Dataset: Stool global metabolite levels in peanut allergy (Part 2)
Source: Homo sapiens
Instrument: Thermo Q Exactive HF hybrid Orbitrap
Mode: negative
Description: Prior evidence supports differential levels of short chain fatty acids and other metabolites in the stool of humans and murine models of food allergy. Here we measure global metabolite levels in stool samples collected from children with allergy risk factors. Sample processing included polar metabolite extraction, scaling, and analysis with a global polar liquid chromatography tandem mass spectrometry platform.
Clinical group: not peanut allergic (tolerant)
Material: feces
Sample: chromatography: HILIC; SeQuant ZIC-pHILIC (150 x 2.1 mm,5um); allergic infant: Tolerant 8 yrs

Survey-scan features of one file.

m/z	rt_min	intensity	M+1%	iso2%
109.0396	0.08	7.2e4	-	-
83.0240	0.10	1.6e5	-	-
76.9869	0.10	1.3e5	-	-
91.9978	0.10	6.5e4	-	-
181.0710	0.10	6.5e4	-	-
137.0242	0.10	5.0e4	-	-
99.0187	0.10	4.2e4	-	-
132.0559	0.10	3.9e4	-	-
114.0184	0.10	3.7e4	-	-
135.0292	0.10	3.7e4	-	-
164.0711	0.12	2.5e5	12	-
135.0444	0.12	2.5e5	-	-
128.0346	0.12	1.8e5	-	-
199.1699	0.12	1.7e5	-	-
135.0656	0.12	1.3e5	-	-
122.0239	0.12	1.3e5	-	-
131.0344	0.12	1.3e5	-	-
233.1544	0.12	1.3e5	19	-
151.0394	0.12	1.2e5	14	-
114.9353	0.12	1.1e5	-	-
94.0288	0.12	1.1e5	-	-
279.2328	0.12	1.0e5	-	-
100.0394	0.12	9.9e4	-	-
110.0236	0.12	9.8e4	-	-
80.0107	0.12	9.8e4	-	-
227.2012	0.12	8.9e4	-	-
112.0396	0.12	8.9e4	-	-
128.0709	0.12	8.8e4	-	-
142.0503	0.12	8.7e4	-	-
205.0349	0.12	8.4e4	-	-
112.0508	0.12	8.0e4	-	-
160.0609	0.12	7.7e4	-	-
98.9659	0.12	7.7e4	-	-
137.1041	0.12	7.5e4	-	-
179.0555	0.12	7.3e4	-	-
150.0555	0.12	7.3e4	-	-
299.2590	0.12	6.8e4	-	-
136.0397	0.12	6.7e4	-	-
148.0430	0.12	6.3e4	-	-
144.0661	0.12	5.7e4	-	-
108.0444	0.12	5.7e4	-	-
163.0604	0.12	5.6e4	-	-
93.0166	0.12	5.4e4	-	-
95.0241	0.12	5.3e4	-	-
96.0081	0.12	5.2e4	-	-
162.0555	0.12	4.9e4	-	-
126.0554	0.12	4.9e4	-	-
118.0502	0.12	4.8e4	-	-
138.0555	0.12	4.7e4	-	-
209.0660	0.12	4.3e4	-	-
72.0080	0.12	4.3e4	-	-
124.0008	0.12	4.2e4	-	-
97.0284	0.12	4.1e4	-	-
145.0977	0.12	4.0e4	-	-
137.0348	0.12	4.0e4	-	-
224.1032	0.12	3.9e4	-	-
140.0348	0.12	3.9e4	-	-
153.0663	0.12	3.9e4	-	-
297.2432	0.12	3.9e4	-	-
127.0506	0.12	3.8e4	-	-
85.9988	0.12	3.7e4	-	-
165.0550	0.12	3.7e4	-	-
104.9991	0.12	3.6e4	-	-
279.1099	0.12	3.6e4	-	-
159.0657	0.12	3.5e4	-	-
128.9798	0.12	3.5e4	-	-
171.1385	0.15	2.2e5	-	-
165.0404	0.15	1.9e5	-	-
85.0285	0.15	1.6e5	-	-
146.0240	0.15	1.3e5	-	-
74.0237	0.15	1.1e5	-	-
215.0093	0.15	1.0e5	14	-
71.0127	0.15	9.4e4	-	-
129.0915	0.15	8.9e4	-	-
193.0711	0.15	7.7e4	-	-
239.0593	0.15	7.2e4	-	-
183.1135	0.15	6.3e4	-	-
86.0237	0.15	5.7e4	-	-
205.1342	0.15	4.8e4	-	-
113.0349	0.15	4.7e4	-	-
140.0708	0.15	4.6e4	-	-
151.0510	0.15	4.1e4	-	-
313.0781	0.15	3.9e4	-	-
150.9618	0.15	3.9e4	-	-
93.0003	0.17	1.0e5	-	-
122.0240	0.17	6.7e4	-	-
117.0549	0.17	6.1e4	-	-
110.0239	0.17	4.6e4	-	-
103.9980	0.17	4.3e4	-	-
162.0191	0.17	4.2e4	-	-
133.0864	0.17	3.7e4	-	-
84.9897	0.20	6.2e4	-	-
121.0401	0.20	3.7e4	-	-
98.0237	0.23	2.0e5	-	-
128.0347	0.23	7.4e4	-	-
124.0397	0.23	7.3e4	-	-
131.0343	0.25	3.7e4	-	-
92.0206	0.28	6.8e4	-	-
151.0395	0.28	3.9e4	-	-
89.0381	0.32	5.3e4	-	-
